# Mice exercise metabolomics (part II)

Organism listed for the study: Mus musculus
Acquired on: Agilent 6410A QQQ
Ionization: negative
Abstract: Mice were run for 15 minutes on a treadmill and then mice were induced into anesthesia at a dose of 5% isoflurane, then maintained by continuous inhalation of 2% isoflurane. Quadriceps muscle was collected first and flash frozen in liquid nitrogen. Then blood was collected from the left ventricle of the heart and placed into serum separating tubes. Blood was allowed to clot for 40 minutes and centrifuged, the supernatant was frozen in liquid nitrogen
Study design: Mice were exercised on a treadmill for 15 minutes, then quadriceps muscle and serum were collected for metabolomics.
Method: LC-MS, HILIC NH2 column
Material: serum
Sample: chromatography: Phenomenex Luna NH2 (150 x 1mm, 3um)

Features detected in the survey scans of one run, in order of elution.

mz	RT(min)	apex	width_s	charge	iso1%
505.039	18.43	1.7e3	8	-	-
588.997	18.43	1.3e3	8	-	-
678.965	18.43	1.1e3	5	-	-
454.919	18.43	9.7e2	9	-	-
871.030	18.43	9.5e2	6	-	-
276.173	18.43	9.1e2	8	-	-
567.012	18.43	8.4e2	7	-	-
610.982	18.43	7.4e2	6	-	-
602.983	18.45	1.3e3	4	-	-
544.978	18.45	1.1e3	5	-	-
609.050	18.45	9.6e2	4	-	-
587.025	18.45	9.0e2	5	-	-
475.028	18.46	2.8e3	5	-	-
333.027	18.46	2.5e3	8	-	-
205.038	18.46	1.6e3	6	-	-
491.022	18.46	1.5e3	4	-	-
210.933	18.46	1.4e3	8	-	-
259.022	18.46	1.2e3	8	-	-
157.126	18.46	1.2e3	13	-	-
133.015	18.46	1.2e3	6	-	-
174.955	18.46	1.2e3	12	-	-
288.912	18.46	9.8e2	8	-	-
450.950	18.48	2.6e3	8	-	-
289.036	18.48	1.3e3	31	-	-
336.901	18.48	9.6e2	11	-	-
171.141	18.48	7.4e2	13	-	-
160.844	18.50	1.3e3	9	-	-
312.912	18.50	1.0e3	5	-	-
199.808	18.50	8.1e2	14	-	-
255.824	18.50	7.7e2	11	-	-
162.842	18.53	1.0e3	10	-	-
503.279	18.55	9.5e2	24	-	-
73.031	18.60	1.9e3	15	-	-
130.025	18.60	1.0e3	19	-	-
194.997	18.60	1.0e3	5	-	-
192.151	18.60	9.0e2	17	-	-
405.031	18.61	2.7e3	8	-	-
250.983	18.61	1.1e3	5	-	-
217.018	18.61	9.4e2	11	-	-
802.034	18.65	2.4e3	12	1	45
